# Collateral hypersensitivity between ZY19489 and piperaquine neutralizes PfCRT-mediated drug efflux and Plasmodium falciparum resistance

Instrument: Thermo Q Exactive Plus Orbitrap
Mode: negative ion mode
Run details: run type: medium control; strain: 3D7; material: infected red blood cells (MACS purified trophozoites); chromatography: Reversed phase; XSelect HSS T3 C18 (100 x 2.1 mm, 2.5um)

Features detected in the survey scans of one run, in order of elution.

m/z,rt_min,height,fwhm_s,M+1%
94.981,8.06,1.8e5,4,-
88.004,8.06,8.4e4,19,-
103.040,8.07,3.6e5,30,-
185.994,8.07,2.6e5,5,7
158.046,8.07,1.7e5,7,-
102.020,8.07,1.4e5,16,-
126.020,8.08,3.2e5,6,-
118.051,8.08,1.0e5,22,-
149.047,8.09,8.1e4,6,-
115.060,8.10,6.6e4,35,-
139.015,8.11,3.9e5,5,10
226.012,8.11,3.3e5,8,-
185.994,8.12,2.5e5,15,-
146.046,8.12,8.9e4,10,-
135.895,8.12,6.7e4,13,-
128.026,8.13,1.1e5,4,-
279.060,8.13,6.2e4,6,-
210.039,8.15,1.1e5,24,-
137.025,8.15,7.6e4,24,-
164.072,8.16,6.8e5,29,10
115.040,8.16,2.9e5,102,-
88.040,8.16,2.5e5,33,-
194.947,8.16,8.5e4,24,-
102.056,8.16,6.5e4,88,-
183.974,8.17,6.2e5,6,3
149.047,8.17,1.1e5,5,-
148.044,8.17,1.0e5,27,-
96.970,8.18,6.5e5,51,-
200.098,8.18,4.9e5,14,-
137.969,8.18,1.5e5,9,-
117.056,8.19,1.5e5,88,-
101.025,8.19,8.2e4,98,-
156.067,8.19,7.6e4,107,-
156.925,8.20,7.5e4,27,-
154.928,8.21,2.3e5,27,-
239.078,8.23,8.1e4,91,-
139.015,8.26,6.1e5,7,6
243.010,8.38,6.2e4,110,-
155.011,8.40,6.7e4,54,-
153.016,8.44,2.6e5,57,-
152.019,8.44,1.8e5,56,-
209.059,8.44,6.9e4,63,-
239.129,8.47,1.3e5,22,-
194.096,8.48,9.1e4,60,-
219.143,8.48,6.5e4,21,-
116.973,8.50,1.7e5,64,-
264.137,8.50,8.3e4,63,-
219.143,8.52,6.0e4,7,-
149.047,8.59,9.6e4,10,-
250.145,8.59,8.4e4,332,-
114.896,8.60,1.1e5,7,-
289.995,8.61,9.4e4,6,-
116.894,8.62,1.0e5,8,-
203.083,8.64,5.3e5,7,12
233.155,8.68,3.6e5,299,17
150.056,8.69,8.9e4,85,-
103.040,8.70,4.4e5,85,-
178.973,8.72,6.9e4,51,-
159.030,8.75,8.7e4,11,-
138.020,8.84,9.9e4,10,-
182.989,8.89,4.1e5,84,-
149.047,8.89,8.0e4,12,-
151.023,8.91,7.9e4,55,-
85.029,9.03,8.0e4,36,-
209.005,9.05,7.5e4,48,-
142.020,9.07,1.5e5,60,-
155.002,9.08,4.0e5,98,-
105.017,9.08,1.1e5,42,-
213.150,9.08,7.6e4,352,-
149.047,9.12,7.3e4,4,-
104.021,9.12,5.8e4,37,-
171.139,9.14,6.6e5,65,12
227.202,9.14,1.8e5,425,17
160.936,9.14,1.2e5,38,-
202.988,9.14,1.2e5,46,-
199.171,9.14,1.2e5,304,-
239.129,9.14,1.1e5,59,-
213.187,9.14,7.4e4,352,-
185.155,9.15,1.3e5,289,-
116.929,9.15,1.2e5,225,-
140.108,9.15,9.0e4,190,-
175.042,9.15,8.2e4,51,-
169.048,9.15,6.0e4,48,-
127.001,9.16,2.7e5,53,-
223.020,9.16,1.7e5,52,-
149.047,9.16,7.5e4,3,-
130.944,9.16,6.8e4,55,-
176.037,9.18,1.1e5,64,-
212.166,9.19,1.3e5,372,-
275.187,9.20,7.7e4,260,-
117.019,9.22,3.2e5,2,-
129.039,9.22,1.9e5,2,-
131.035,9.22,1.8e5,2,-
119.947,9.22,1.1e5,5,-
181.947,9.22,6.4e4,6,-
241.218,9.27,7.6e4,351,-
143.992,9.28,4.6e5,17,3
326.194,9.28,3.3e5,20,-
219.978,9.28,9.5e4,16,-
114.020,9.28,7.4e4,88,-
